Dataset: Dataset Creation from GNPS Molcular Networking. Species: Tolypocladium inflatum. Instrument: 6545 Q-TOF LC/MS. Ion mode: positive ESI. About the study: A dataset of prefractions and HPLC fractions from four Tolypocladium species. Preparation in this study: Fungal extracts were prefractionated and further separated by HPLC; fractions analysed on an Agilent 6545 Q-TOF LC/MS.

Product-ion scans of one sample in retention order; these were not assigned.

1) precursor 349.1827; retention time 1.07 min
89.0596	261
185.0961	64
201.8968	106
214.9211	87
236.8618	211
236.9358	75
243.0441	108
254.8431	159
330.8419	80
349.1875	999

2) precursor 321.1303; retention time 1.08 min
70.0657	127
188.9117	434
208.9350	216
215.0691	123
226.9189	219
261.0888	67
321.1310	999

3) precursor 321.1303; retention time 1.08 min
69.0334	829
93.0703	999
112.9161	803
123.1019	838
203.1433	936
203.1994	47
215.7883	932
232.8139	476
240.1298	695

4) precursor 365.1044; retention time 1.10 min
203.0507	999
254.0973	613
254.2142	219
262.0616	276
298.8217	164
348.8120	246
365.1046	300

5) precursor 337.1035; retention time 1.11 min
109.0645	725
197.0457	428
224.8927	270
225.0753	595
226.8900	999
247.7969	243
262.1119	80
268.9684	79
278.7972	109
278.8329	273
292.8805	608
293.1372	764
320.8091	511

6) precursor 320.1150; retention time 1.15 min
146.9602	320
203.1191	61
230.7983	686
249.8311	341
261.0388	305
303.1460	999

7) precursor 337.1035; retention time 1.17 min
85.0259	615
183.8533	999
247.8138	481
292.8611	325
296.0866	144

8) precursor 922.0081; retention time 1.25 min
112.0492	105
232.9208	59
677.9808	89
789.9939	99
791.0045	39
922.0120	999

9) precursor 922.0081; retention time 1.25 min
227.9287	206
238.9553	70
291.9342	274
317.9364	76
543.9576	78
563.9683	180
565.9668	618
675.9730	144
677.9736	349
728.5614	110
790.0012	392
791.0076	234
809.0009	67
922.0126	999

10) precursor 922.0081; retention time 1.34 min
922.0070	999
922.3658	9

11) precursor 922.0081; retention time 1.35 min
66.0254	242
248.9149	108
350.9662	133
403.0787	254
433.9452	105
454.9581	160
456.9392	170
565.9582	179
657.9544	149
677.9706	266
678.9756	96
733.1337	179
789.9902	842
922.0110	999

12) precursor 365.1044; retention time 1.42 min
133.0833	473
186.1888	567
203.0502	497
277.8402	931
320.0583	227
346.7598	389
348.8199	195
365.1061	999

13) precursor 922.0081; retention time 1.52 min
144.9519	144
678.9766	130
789.9822	146
833.5505	65
922.0112	999

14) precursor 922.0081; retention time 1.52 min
161.0314	59
321.9321	290
339.9361	51
350.9664	111
441.9935	68
483.9654	81
544.9589	114
565.9693	271
566.9431	31
677.9727	447
789.9903	422
807.9941	30
922.0126	999

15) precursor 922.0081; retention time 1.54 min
547.0706	11
674.6973	43
749.5729	36
769.9855	45
789.9857	94
791.5297	93
825.4790	59
922.0087	999

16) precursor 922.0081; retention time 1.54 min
258.9643	332
275.9299	97
319.9286	154
322.9186	230
389.9388	250
403.9516	128
451.9540	88
587.9508	182
657.9631	105
677.9811	143
789.9864	232
790.9901	128
807.9901	97
922.0092	999

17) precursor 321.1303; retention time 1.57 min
187.0560	169
213.1615	229
256.8809	92
287.8411	595
304.8322	211
321.1331	999

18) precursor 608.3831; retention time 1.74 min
89.0581	999
117.0890	184
475.8529	52
592.3674	83
608.3898	146

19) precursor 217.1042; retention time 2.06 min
72.9374	468
77.0380	999
84.9553	451
111.8676	708
121.0909	618
127.8659	357
129.9012	224
146.0936	108

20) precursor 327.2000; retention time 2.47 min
55.0559	296
56.9416	777
86.0975	999
86.1186	53
98.9261	516
107.0876	672

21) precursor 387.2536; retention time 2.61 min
89.0594	999
133.0844	302
145.0986	85
177.1159	337
324.1488	143
331.1599	63
344.8149	205
371.2281	674

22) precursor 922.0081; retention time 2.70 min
657.9671	226
788.2955	62
837.5438	17
922.0091	999

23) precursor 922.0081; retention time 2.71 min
677.9771	85
789.9903	63
790.9999	31
922.0071	999

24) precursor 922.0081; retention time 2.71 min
229.9221	345
255.9808	119
289.9442	163
419.1280	151
433.9396	143
434.9441	165
454.9249	84
468.1483	148
657.9653	98
673.5124	112
677.9686	101
696.9822	78
789.9833	239
922.0031	999

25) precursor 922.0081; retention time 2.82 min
90.0247	12
678.9765	31
717.3721	15
922.0096	999

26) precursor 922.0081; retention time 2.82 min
188.9311	100
236.9618	291
250.9115	150
341.9240	232
436.9473	66
565.9680	157
586.9504	77
657.9666	131
675.9841	135
677.9824	99
678.9594	336
789.9909	357
790.9938	69
922.0112	999

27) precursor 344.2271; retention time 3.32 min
133.0830	90
134.0925	68
238.0847	314
245.9136	266
256.8329	122
284.9051	47
286.1266	461
296.8081	112
301.1772	295
328.2092	216
329.1714	999
329.2114	106

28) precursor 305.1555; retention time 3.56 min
81.0696	255
87.0451	48
148.8950	178
153.0324	281
172.9391	161
220.8694	87
230.1392	153
277.0116	37
305.1556	999

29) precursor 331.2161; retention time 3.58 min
98.9737	364
135.1190	368
140.9170	784
142.0642	460
157.0900	527
159.0989	251
187.0499	360
197.8501	175
210.1318	639
224.1290	250
227.1428	316
301.1674	999
316.1906	168
331.2200	993

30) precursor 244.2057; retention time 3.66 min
55.9332	132
72.9367	999
100.9330	728
128.8713	136
162.0880	216
172.1113	761
186.1349	478

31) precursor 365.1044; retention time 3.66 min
165.0913	39
185.0185	122
185.0557	78
203.0525	568
226.1805	211
242.9903	437
275.2023	321
283.1070	226
292.8170	639
309.2341	145
328.1904	127
347.1160	325
347.1736	173
365.1067	999

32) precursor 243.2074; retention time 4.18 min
157.0481	719
172.1678	589
226.9281	999

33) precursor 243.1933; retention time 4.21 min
129.9022	999
158.9018	538
170.8658	207
171.8631	461

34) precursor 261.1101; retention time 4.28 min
55.0549	699
107.0853	999
107.1071	55
220.1481	400

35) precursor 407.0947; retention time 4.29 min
87.0435	277
231.0453	82
278.1777	117
299.1973	54
303.9532	13
309.9146	156
407.0945	999

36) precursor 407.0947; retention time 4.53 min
80.9481	165
133.0853	672
213.0507	220
274.8827	560
284.1720	95
347.0457	399
347.1870	276
351.0047	461
367.8512	189
369.1234	99
391.1611	217
391.8488	450
392.1839	62
407.0942	999

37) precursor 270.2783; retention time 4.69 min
57.0688	112
58.0639	327
58.0744	43
134.1059	58
185.0976	101
199.0970	198
212.2350	104
213.2429	116
270.2816	999

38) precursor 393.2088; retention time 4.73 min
106.9487	170
195.0253	47
279.1190	70
318.8037	39
334.1990	34
375.1762	134
377.1177	70
393.2096	999

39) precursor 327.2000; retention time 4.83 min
73.0654	703
100.0770	137
125.0229	567
165.0727	138
195.1160	330
198.1346	650
228.1355	999
228.1762	46
252.8505	190
267.1606	300
295.1404	427

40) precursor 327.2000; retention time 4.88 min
89.0577	999
163.0728	171
167.1069	168
169.1005	341
188.8916	472
209.1327	588
214.9153	496
223.0711	636
253.1593	167
257.1858	292
281.1982	216
283.2028	553
285.1861	342
312.2064	198

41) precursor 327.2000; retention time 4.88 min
55.0553	74
59.0492	999
72.0795	205
85.0007	346
107.0736	91
111.0780	98
133.0976	52
145.1033	60
155.0841	189
160.1203	243
169.0846	72
196.1235	96
213.0886	61
249.1623	109

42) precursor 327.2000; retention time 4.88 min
59.0479	488
67.0538	916
79.0545	396
108.9962	999
155.0855	340
166.0787	298
168.0920	375

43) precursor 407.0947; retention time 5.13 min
200.0512	569
207.1378	169
287.1499	109
326.9384	433
346.8357	187
407.0977	999

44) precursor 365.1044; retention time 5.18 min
71.0487	377
84.0788	490
205.0853	502
209.1351	81
237.1160	158
259.1392	254
262.2124	736
265.0781	999
285.1857	77
344.3056	397
365.1057	759

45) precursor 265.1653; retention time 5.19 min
55.0551	371
116.9313	423
129.0734	390
146.9888	368
192.0773	999
196.9612	257
207.1035	376
210.1263	107

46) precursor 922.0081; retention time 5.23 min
433.9400	114
653.8737	53
840.2764	79
922.0112	999

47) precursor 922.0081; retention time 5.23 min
259.9350	70
329.9677	47
832.8414	29
922.0094	999

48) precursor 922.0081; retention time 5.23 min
167.9358	129
236.9592	297
276.9684	107
337.1004	145
349.0145	118
422.0351	232
546.9611	65
599.3461	136
657.9717	144
677.9705	573
678.9741	192
789.9880	572
807.9983	48
922.0040	999

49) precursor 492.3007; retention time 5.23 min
89.0597	198
272.8810	16
357.1494	299
381.1079	31
389.1146	60
389.4094	67
477.3274	63
492.2964	999

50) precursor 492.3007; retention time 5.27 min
133.0848	300
236.1216	84
338.8710	138
354.8233	50
395.9941	50
435.0998	71
448.1272	176
492.3070	999

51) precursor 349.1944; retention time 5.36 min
90.9762	341
109.1006	705
137.0953	271
213.1255	468
232.8124	199
243.1751	300
257.1881	999
267.1761	537
277.1402	570
289.1673	649
306.9063	289
314.8401	607
331.1762	527
333.2014	507

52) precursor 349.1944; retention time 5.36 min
68.9966	146
69.0321	999
96.9956	595
101.0765	422
106.0629	175
108.9585	128
135.1065	327
261.1150	49
292.1537	329

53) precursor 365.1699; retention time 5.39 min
221.0568	122
262.0782	44
262.3191	58
265.0801	361
265.1234	30
270.9010	241
320.8877	159
322.2796	104
332.1935	75
365.1722	999

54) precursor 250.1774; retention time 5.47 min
91.0520	623
172.9320	264
181.1008	292
194.8741	165
210.0832	999
210.1118	54
233.9030	146
238.1711	61

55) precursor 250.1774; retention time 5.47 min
69.0347	999
160.9160	201
180.0891	698
180.1178	53
193.0399	243
205.0851	786

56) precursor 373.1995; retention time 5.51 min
100.1147	999
166.1315	135
285.8629	242
299.1994	628
313.1832	372
329.2135	269
337.1744	196
347.2208	53
357.1996	106

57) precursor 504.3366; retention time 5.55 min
84.9703	41
174.1272	999
175.1298	174
281.0847	56
331.2171	112
438.8137	60
465.1027	61
504.3380	48

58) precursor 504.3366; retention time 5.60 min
90.9764	47
99.0434	106
117.0565	215
174.1286	999
175.1301	69
176.1298	64
347.2497	100

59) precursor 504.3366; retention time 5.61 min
174.1286	999
175.1307	412
176.1340	86
183.9727	67
299.1797	116
347.2433	115
408.9027	68

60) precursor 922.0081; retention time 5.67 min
453.2437	78
545.9643	50
677.9712	34
790.0124	144
790.9308	8
883.4278	22
922.0073	999

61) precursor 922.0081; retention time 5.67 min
234.9170	93
321.9314	77
453.9561	66
545.1033	70
565.9591	231
635.9640	182
655.9714	19
677.9763	96
789.9937	205
803.3506	15
919.7366	22
922.0105	999

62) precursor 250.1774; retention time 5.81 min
87.0229	950
131.0695	41
133.0825	999
149.1136	214
180.0791	350
189.0719	92

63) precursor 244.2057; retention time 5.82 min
57.0323	497
96.0921	100
143.0844	322
153.9041	253
158.0986	131
172.8592	225
200.1679	62
201.2134	64
226.9076	214
244.2049	999

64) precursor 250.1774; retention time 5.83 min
81.0683	999
98.0971	787
139.0741	234
145.9376	683
169.0944	491
190.0887	287
210.9711	255
212.9120	137
212.9321	75
224.8637	894
232.9020	140
233.2112	169
250.1798	274

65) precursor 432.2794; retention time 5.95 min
89.0584	999
191.1275	46
295.8812	136
327.1969	96
331.0868	81
345.1147	89
397.2397	109
401.1277	53
415.2578	327

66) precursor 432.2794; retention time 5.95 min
89.0603	999
176.1433	243
179.0186	316
196.0559	425
226.0722	188
244.8201	76
269.1584	260
283.1018	306
305.0988	104
312.7982	199
318.8157	89

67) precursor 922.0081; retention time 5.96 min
237.0587	114
453.9498	42
879.0021	123
922.0059	999

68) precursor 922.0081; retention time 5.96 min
229.9244	127
236.9598	73
250.9136	99
321.9321	100
341.9301	63
451.9529	92
453.9425	100
458.9410	275
565.9573	41
675.9708	54
677.9717	695
678.9556	69
789.9907	516
922.0058	999

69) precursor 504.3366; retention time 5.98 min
85.0100	52
89.0596	216
174.1289	999
174.1810	141
176.1337	178
186.0894	59
229.1124	121
331.2210	153
401.1277	41
409.1145	173
413.2224	96
487.1006	70
490.1377	44
504.3346	152

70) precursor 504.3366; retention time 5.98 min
70.9797	59
79.0558	290
118.0655	156
132.0827	503
135.1183	292
145.0870	137
157.0881	160
158.0991	62
159.1061	193
174.1264	999
175.1214	75

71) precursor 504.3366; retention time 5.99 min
90.0641	83
174.1269	999
175.1307	148
302.9024	141

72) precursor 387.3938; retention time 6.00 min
96.9963	349
133.0867	999
146.1188	961
167.1078	312
177.1152	100
211.2033	251
261.0730	277
287.1269	271
298.3120	662
299.3114	189
322.8810	151
329.1495	107
346.0682	400
362.1154	515

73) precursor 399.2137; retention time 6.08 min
59.0477	999
107.0173	393
135.0818	143
150.0655	300
185.9754	223
202.0918	539
231.9458	52

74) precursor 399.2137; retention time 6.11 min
89.0607	141
259.1246	42
295.1544	26
354.8557	153
354.8763	31
382.7560	42
382.8497	117
383.1769	74
399.2129	999

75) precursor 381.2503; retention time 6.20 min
85.0410	399
95.0866	999
97.9993	672
167.0641	661
223.1433	213
225.1619	197
237.0578	365
262.1224	394
262.8580	220
273.1810	194
304.3690	602
326.1281	161
333.1192	446
366.2841	218

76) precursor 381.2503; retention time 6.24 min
87.0457	243
117.0928	127
149.1337	254
241.2333	196
259.0620	211
285.1462	101
299.8779	315
323.2455	950
337.1596	147
348.1914	161
348.8321	513
367.4475	459
381.2484	999

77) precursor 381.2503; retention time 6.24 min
79.0522	767
107.0883	183
107.1065	43
139.0759	999
149.0228	720

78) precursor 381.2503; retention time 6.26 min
80.0542	999
136.1209	300
206.0823	174
213.1253	548
217.1226	205
320.2011	67
323.2447	987
324.8369	597
355.1889	384
367.1510	960
381.2514	850

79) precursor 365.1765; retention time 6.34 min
126.0534	106
158.0952	83
163.0755	165
167.1074	83
171.1132	168
181.0857	73
193.0528	68
204.0529	152
262.2153	86
287.1999	57
307.2731	121
315.2022	29
350.1560	35
365.1788	999

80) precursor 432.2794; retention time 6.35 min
89.0612	999
103.0741	117
175.0965	120
235.1315	225
286.1012	220
341.1270	233
361.1624	74
365.2761	55
386.0226	92
387.1454	134
416.2606	218
418.2616	57

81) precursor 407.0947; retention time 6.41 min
71.0499	444
145.8761	32
187.0935	528
287.1490	475
293.0757	161
335.1844	56
349.1838	219
351.1151	130
363.9938	57
407.0948	999

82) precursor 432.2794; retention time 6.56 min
89.0591	999
131.0686	101
134.0889	53
177.1088	91
181.0837	318
225.1820	112
303.1419	246
309.1910	49
347.1418	170
358.2027	353
372.2271	101
415.2949	183
416.2539	138

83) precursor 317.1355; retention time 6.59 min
84.0876	510
142.9354	435
174.1003	319
189.1268	295
211.1472	301
215.1786	375
228.1788	329
230.1624	410
255.1752	374
271.2037	799
277.8393	885
299.1980	791
300.2019	387
317.1331	999

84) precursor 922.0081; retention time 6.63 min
73.0651	77
227.1737	37
431.1719	111
524.0230	20
565.9648	19
566.9363	61
566.9652	29
676.3126	15
677.9855	14
790.0034	78
922.0100	999

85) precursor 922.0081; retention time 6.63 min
70.0638	299
79.0048	304
154.9958	277
299.9254	264
431.9473	464
453.9482	152
545.9487	417
546.9554	295
565.9645	205
676.9893	197
677.9992	182
678.9545	150
789.9860	638
922.0054	999

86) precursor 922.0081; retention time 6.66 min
229.9160	53
474.6613	29
599.3127	111
655.9837	35
685.6967	128
790.9943	91
833.0081	110
922.0162	999

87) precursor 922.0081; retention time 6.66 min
159.1035	248
221.1390	162
318.9202	127
342.9139	340
411.9388	132
543.9551	75
550.6168	115
565.9598	152
657.9628	250
676.9667	100
677.9814	679
789.9801	310
791.9824	184
922.0137	999

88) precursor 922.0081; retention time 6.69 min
588.2197	148
843.5573	107
871.4564	69
922.0089	999

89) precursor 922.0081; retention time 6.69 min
62.9806	72
280.1841	27
300.3102	154
325.9804	146
719.4350	62
746.9504	183
789.9906	249
879.2021	98
922.0024	999

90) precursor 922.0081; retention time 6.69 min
175.9906	261
433.9448	100
526.9844	22
544.9773	27
563.9658	126
566.9485	97
677.9810	164
708.0261	180
789.9885	339
922.0048	999

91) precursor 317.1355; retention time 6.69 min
72.9980	89
83.0843	67
85.0635	69
88.0208	999
90.0178	105
95.0853	54
121.0630	48
145.0995	112
174.1375	46
175.1112	50
217.9716	84
